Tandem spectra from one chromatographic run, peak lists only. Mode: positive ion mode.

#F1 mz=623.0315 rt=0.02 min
289.931 <67>
331.946 <104>
333.941 <41>
351.951 <76>
353.947 <50>
393.964 <208>
395.958 <43>
413.973 <136>
415.967 <143>
455.982 <186>
457.978 <61>
475.990 <215>
477.986 <377>
540.004 <999>
541.007 <98>
558.015 <301>
623.031 <950>

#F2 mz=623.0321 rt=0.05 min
269.924 <42>
289.932 <58>
290.916 <45>
331.944 <101>
351.951 <86>
353.945 <42>
393.963 <193>
395.960 <42>
413.972 <126>
415.967 <114>
455.983 <166>
457.980 <73>
475.991 <198>
477.986 <349>
540.004 <999>
541.007 <108>
558.016 <328>
623.033 <991>

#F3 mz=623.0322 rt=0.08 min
269.925 <42>
287.936 <44>
289.932 <69>
290.916 <44>
331.945 <111>
351.952 <74>
353.948 <42>
393.964 <205>
413.971 <135>
415.966 <127>
455.983 <183>
457.978 <55>
475.990 <199>
477.986 <363>
540.005 <999>
541.005 <99>
558.015 <325>
623.032 <972>

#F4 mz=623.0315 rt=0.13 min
289.931 <64>
331.944 <102>
333.942 <43>
351.951 <81>
373.958 <42>
393.964 <195>
395.960 <47>
413.970 <124>
415.966 <129>
455.983 <174>
457.980 <70>
475.990 <207>
477.986 <349>
540.003 <957>
541.007 <96>
558.015 <301>
623.031 <999>

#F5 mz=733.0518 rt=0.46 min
115.010 <96>
130.978 <68>
148.990 <43>
167.003 <23>
377.010 <122>
386.012 <36>
602.024 <21>
622.030 <206>
623.028 <39>
641.002 <24>
644.010 <999>
645.010 <111>

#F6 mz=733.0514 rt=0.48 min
115.010 <100>
130.977 <63>
148.989 <52>
167.003 <23>
377.009 <90>
386.014 <25>
622.030 <193>
623.033 <27>
644.011 <999>
645.015 <109>

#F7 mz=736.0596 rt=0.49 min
112.963 <20>
115.010 <105>
130.977 <251>
148.990 <128>
167.003 <79>
377.009 <131>
386.013 <40>
602.021 <75>
622.028 <586>
623.030 <101>
624.032 <27>
644.011 <999>
645.010 <136>

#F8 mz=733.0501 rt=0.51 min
115.010 <69>
130.977 <96>
148.989 <39>
167.002 <20>
377.008 <110>
386.011 <22>
602.022 <20>
622.030 <198>
623.031 <42>
643.947 <22>
644.012 <999>
645.013 <110>

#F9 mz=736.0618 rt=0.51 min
115.010 <133>
130.977 <243>
148.989 <180>
167.002 <99>
377.008 <153>
386.016 <24>
602.025 <54>
622.028 <627>
623.028 <119>
624.026 <27>
644.012 <999>
645.012 <226>

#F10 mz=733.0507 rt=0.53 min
115.010 <72>
130.976 <42>
148.990 <40>
167.000 <31>
377.011 <146>
386.015 <26>
622.028 <157>
623.031 <28>
644.011 <999>
645.013 <90>

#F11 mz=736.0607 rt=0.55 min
115.009 <115>
130.978 <154>
148.989 <127>
167.002 <67>
377.009 <131>
602.018 <47>
622.028 <541>
623.031 <65>
644.010 <999>
645.013 <184>

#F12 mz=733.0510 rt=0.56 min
115.010 <66>
130.977 <65>
148.991 <50>
167.002 <36>
377.008 <114>
386.017 <27>
602.030 <21>
622.028 <168>
623.031 <21>
644.010 <999>
645.014 <131>

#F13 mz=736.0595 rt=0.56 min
115.010 <144>
130.976 <218>
148.989 <187>
167.003 <80>
223.033 <23>
377.010 <188>
386.016 <51>
397.016 <33>
602.022 <43>
622.029 <707>
623.034 <84>
644.010 <999>
645.013 <173>

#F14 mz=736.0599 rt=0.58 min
112.964 <23>
115.010 <128>
130.977 <194>
148.990 <189>
167.002 <60>
377.009 <115>
386.015 <30>
602.023 <58>
622.029 <565>
623.030 <70>
644.011 <999>
645.017 <170>
646.020 <32>

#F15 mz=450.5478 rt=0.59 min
130.978 <510>
148.989 <372>
167.002 <233>
177.971 <189>
187.010 <601>
205.022 <999>
223.031 <578>
405.025 <207>

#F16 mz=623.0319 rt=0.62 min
289.931 <70>
331.945 <99>
351.952 <77>
393.964 <224>
413.971 <131>
415.966 <140>
455.983 <171>
457.976 <52>
475.989 <199>
477.985 <367>
540.004 <999>
541.006 <85>
558.015 <312>
623.031 <906>

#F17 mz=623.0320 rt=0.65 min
289.931 <58>
331.944 <92>
351.952 <83>
373.956 <46>
393.964 <180>
413.971 <141>
415.966 <115>
455.983 <154>
457.978 <50>
475.990 <208>
477.985 <348>
540.004 <999>
541.006 <91>
558.016 <317>
623.032 <940>

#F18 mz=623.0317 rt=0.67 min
269.923 <44>
289.932 <54>
290.917 <43>
331.945 <103>
351.952 <86>
353.947 <46>
373.958 <41>
393.964 <203>
413.973 <124>
415.968 <109>
455.983 <193>
457.979 <48>
475.991 <201>
477.986 <356>
540.004 <999>
541.007 <85>
558.016 <293>
623.032 <923>

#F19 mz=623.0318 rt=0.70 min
287.936 <42>
289.932 <64>
331.945 <101>
351.951 <73>
353.947 <41>
393.964 <196>
413.971 <133>
415.967 <134>
455.982 <174>
457.979 <61>
475.990 <199>
477.986 <372>
540.004 <962>
541.007 <96>
558.015 <300>
623.032 <999>

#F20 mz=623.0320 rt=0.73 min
269.925 <40>
289.931 <58>
331.944 <84>
351.951 <63>
353.949 <45>
393.964 <172>
413.970 <132>
415.968 <118>
455.983 <185>
457.979 <63>
475.989 <197>
477.986 <348>
540.004 <969>
541.006 <107>
558.016 <281>
623.031 <999>

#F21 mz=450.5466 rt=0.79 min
130.978 <292>
171.046 <187>
187.011 <997>
188.010 <187>
205.021 <807>
223.032 <999>
259.018 <169>

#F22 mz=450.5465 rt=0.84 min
130.978 <915>
148.990 <745>
167.000 <301>
171.041 <178>
187.011 <375>
205.019 <862>
223.033 <999>

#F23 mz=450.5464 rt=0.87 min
130.977 <659>
148.991 <324>
187.010 <515>
205.020 <999>
223.034 <568>

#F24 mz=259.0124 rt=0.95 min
98.947 <79>
112.964 <136>
130.976 <999>
136.990 <59>
148.989 <583>
167.002 <254>
168.956 <53>
184.972 <87>
223.036 <105>

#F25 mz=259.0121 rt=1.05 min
100.962 <47>
112.964 <176>
130.977 <999>
148.990 <469>
166.959 <56>
167.002 <305>
184.972 <68>

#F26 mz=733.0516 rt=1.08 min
115.010 <89>
130.977 <73>
148.989 <76>
167.002 <43>
377.010 <113>
386.014 <24>
602.030 <23>
622.030 <158>
623.029 <23>
644.011 <999>
645.014 <136>

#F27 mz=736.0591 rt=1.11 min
115.010 <145>
130.977 <249>
148.989 <134>
167.003 <100>
377.010 <129>
386.012 <26>
602.023 <94>
622.030 <704>
623.032 <111>
644.010 <999>
645.014 <222>
646.016 <23>
698.001 <29>

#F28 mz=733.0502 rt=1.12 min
115.010 <55>
130.977 <65>
148.989 <48>
167.005 <25>
377.009 <106>
386.014 <34>
602.017 <27>
622.030 <172>
623.032 <29>
644.011 <999>
645.012 <126>

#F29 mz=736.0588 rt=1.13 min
112.965 <24>
115.011 <120>
130.977 <213>
148.990 <198>
167.001 <83>
377.009 <101>
602.022 <55>
603.028 <26>
622.030 <564>
623.031 <89>
644.010 <999>
645.015 <153>
646.017 <21>

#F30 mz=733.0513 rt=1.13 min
115.010 <65>
130.978 <64>
148.990 <52>
167.002 <34>
377.010 <114>
386.020 <20>
602.022 <25>
622.030 <196>
623.029 <31>
644.010 <999>
645.015 <109>

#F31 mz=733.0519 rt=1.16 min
115.009 <89>
130.977 <64>
148.990 <61>
167.002 <35>
377.008 <108>
622.029 <197>
623.029 <31>
644.011 <999>
645.014 <136>

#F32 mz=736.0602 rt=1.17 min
112.964 <25>
115.010 <116>
130.977 <242>
148.988 <149>
167.001 <82>
377.008 <139>
602.021 <73>
622.028 <570>
623.028 <70>
644.009 <999>
645.014 <166>
646.013 <23>

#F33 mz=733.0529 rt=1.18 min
115.010 <107>
130.977 <97>
148.989 <75>
167.002 <28>
377.009 <129>
602.026 <26>
622.027 <214>
623.031 <29>
644.011 <999>
645.012 <112>

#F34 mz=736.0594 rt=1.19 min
115.011 <168>
130.976 <255>
148.990 <197>
167.003 <55>
377.009 <177>
602.018 <48>
622.030 <606>
623.033 <107>
644.011 <999>
645.014 <163>
646.017 <32>

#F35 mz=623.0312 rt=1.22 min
289.933 <52>
331.944 <115>
351.951 <83>
393.963 <224>
413.971 <125>
415.967 <130>
455.983 <174>
457.980 <62>
475.990 <197>
477.985 <356>
540.004 <996>
541.007 <98>
558.014 <333>
623.031 <999>

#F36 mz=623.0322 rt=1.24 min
289.932 <70>
290.916 <49>
329.948 <44>
331.944 <121>
351.952 <74>
353.947 <48>
393.964 <184>
413.970 <123>
415.966 <144>
455.983 <188>
457.977 <56>
475.990 <187>
477.985 <364>
478.982 <44>
540.004 <999>
541.007 <88>
558.015 <349>
623.031 <967>

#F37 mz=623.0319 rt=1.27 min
269.925 <39>
289.931 <54>
290.916 <42>
331.945 <99>
351.952 <74>
393.963 <179>
413.971 <119>
415.967 <128>
455.984 <164>
457.979 <55>
475.990 <181>
477.986 <357>
540.004 <931>
541.006 <76>
558.015 <311>
623.032 <999>

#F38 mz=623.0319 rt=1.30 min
125.966 <44>
289.932 <64>
331.944 <107>
351.952 <84>
353.947 <49>
373.957 <43>
393.964 <219>
395.960 <43>
413.971 <152>
415.966 <131>
455.982 <183>
457.979 <51>
475.990 <228>
477.985 <367>
540.004 <999>
541.006 <85>
558.015 <311>
623.031 <975>

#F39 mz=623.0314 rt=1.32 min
289.933 <58>
331.944 <110>
351.952 <72>
353.947 <42>
393.964 <193>
413.972 <128>
415.966 <130>
455.983 <185>
457.981 <53>
475.989 <187>
477.986 <355>
540.004 <936>
541.006 <89>
558.015 <285>
623.032 <999>

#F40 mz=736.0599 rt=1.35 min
115.009 <121>
130.977 <257>
148.990 <193>
167.001 <125>
377.008 <191>
386.015 <24>
602.020 <73>
622.029 <542>
623.031 <105>
644.010 <999>
645.013 <155>
646.016 <30>
697.989 <24>

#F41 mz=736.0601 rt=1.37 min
115.010 <157>
130.976 <252>
148.990 <188>
167.002 <78>
377.010 <120>
386.012 <31>
397.019 <25>
602.020 <61>
622.029 <650>
623.030 <122>
644.011 <999>
645.012 <151>
646.017 <31>

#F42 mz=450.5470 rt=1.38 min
130.976 <495>
148.990 <440>
166.959 <155>
167.004 <151>
171.043 <208>
187.010 <539>
205.020 <999>
223.032 <418>

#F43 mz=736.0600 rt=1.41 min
98.945 <20>
112.963 <42>
115.010 <151>
130.977 <265>
148.989 <118>
167.003 <74>
377.011 <119>
386.013 <23>
397.020 <30>
540.004 <28>
602.025 <64>
622.029 <638>
623.035 <70>
644.010 <999>
645.010 <134>

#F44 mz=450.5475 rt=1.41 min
130.978 <343>
148.990 <513>
166.998 <152>
187.009 <555>
205.020 <999>
206.026 <175>
223.033 <691>

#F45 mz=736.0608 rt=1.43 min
115.010 <70>
130.977 <277>
148.989 <116>
167.001 <70>
377.010 <156>
602.020 <39>
622.027 <561>
623.032 <93>
644.011 <999>
645.010 <166>
646.016 <25>

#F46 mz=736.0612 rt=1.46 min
115.009 <117>
130.976 <199>
148.989 <115>
167.002 <52>
377.008 <142>
386.015 <52>
602.021 <63>
622.028 <534>
623.032 <107>
644.010 <999>
645.014 <204>
646.014 <36>

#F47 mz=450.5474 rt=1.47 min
130.979 <278>
148.989 <682>
167.002 <191>
171.040 <167>
184.972 <211>
187.007 <719>
205.020 <999>
207.018 <152>
223.031 <456>

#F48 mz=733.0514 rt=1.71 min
115.009 <61>
130.976 <77>
148.989 <51>
377.007 <78>
622.029 <169>
644.010 <999>
645.013 <126>

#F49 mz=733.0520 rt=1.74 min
115.009 <61>
130.977 <61>
148.988 <44>
167.001 <21>
377.007 <93>
386.015 <22>
602.024 <25>
622.029 <198>
623.032 <36>
644.010 <999>
645.012 <99>

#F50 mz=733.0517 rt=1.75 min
115.010 <67>
130.977 <88>
148.990 <48>
167.000 <48>
377.012 <148>
386.016 <22>
622.030 <257>
623.026 <31>
644.011 <999>
645.016 <118>

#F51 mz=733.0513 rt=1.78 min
115.010 <58>
130.977 <58>
148.989 <62>
167.001 <33>
377.011 <112>
386.015 <29>
622.029 <150>
623.036 <26>
644.010 <999>
645.014 <109>

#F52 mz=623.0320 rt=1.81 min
289.930 <72>
331.944 <110>
351.951 <72>
353.946 <43>
393.964 <175>
413.972 <114>
415.967 <129>
455.982 <181>
457.978 <60>
475.990 <200>
477.986 <345>
540.004 <950>
541.006 <78>
558.015 <293>
623.032 <999>

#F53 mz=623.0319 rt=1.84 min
289.932 <49>
331.945 <112>
333.941 <44>
351.953 <59>
353.946 <42>
393.965 <198>
413.971 <127>
415.967 <132>
455.983 <188>
457.979 <48>
475.990 <206>
477.985 <380>
540.004 <967>
541.005 <81>
558.016 <307>
623.032 <999>

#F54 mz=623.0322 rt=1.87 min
289.933 <64>
290.914 <42>
331.945 <118>
351.952 <71>
353.947 <51>
393.964 <224>
413.971 <136>
415.966 <117>
455.983 <178>
457.978 <45>
475.991 <232>
477.986 <373>
478.987 <44>
540.003 <996>
541.005 <84>
558.014 <341>
623.032 <999>

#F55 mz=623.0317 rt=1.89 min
269.923 <40>
289.930 <68>
290.916 <40>
331.944 <103>
351.951 <77>
353.947 <54>
393.964 <185>
413.971 <123>
415.967 <122>
455.982 <171>
457.978 <57>
475.990 <181>
477.985 <351>
540.003 <999>
541.006 <95>
558.015 <314>
623.031 <941>

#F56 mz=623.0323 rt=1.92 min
289.932 <70>
329.949 <42>
331.945 <119>
351.951 <91>
373.955 <47>
393.964 <227>
413.972 <142>
415.966 <133>
455.984 <204>
457.980 <66>
475.990 <221>
477.986 <413>
540.004 <959>
541.007 <99>
558.015 <303>
623.032 <999>

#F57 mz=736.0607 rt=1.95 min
112.964 <34>
115.010 <143>
130.977 <167>
148.989 <150>
167.002 <77>
223.034 <24>
377.008 <150>
386.014 <47>
602.021 <88>
622.027 <559>
623.032 <71>
644.012 <999>
645.015 <165>
646.020 <22>

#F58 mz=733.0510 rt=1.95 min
115.009 <57>
130.976 <78>
148.989 <60>
167.001 <20>
377.012 <117>
386.015 <33>
622.027 <189>
644.011 <999>
645.013 <111>

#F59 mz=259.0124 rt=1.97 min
112.001 <77>
112.962 <109>
118.974 <56>
130.977 <999>
148.990 <408>
149.995 <39>
166.956 <111>
167.002 <231>
184.972 <66>

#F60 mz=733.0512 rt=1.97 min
115.010 <92>
130.977 <112>
148.988 <73>
167.001 <34>
377.008 <117>
386.015 <38>
602.022 <22>
622.027 <252>
623.033 <35>
644.010 <999>
645.012 <118>

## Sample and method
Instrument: impact HD
Run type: pooled QC
Project: Human Skin Microbiome Isolates
MassIVE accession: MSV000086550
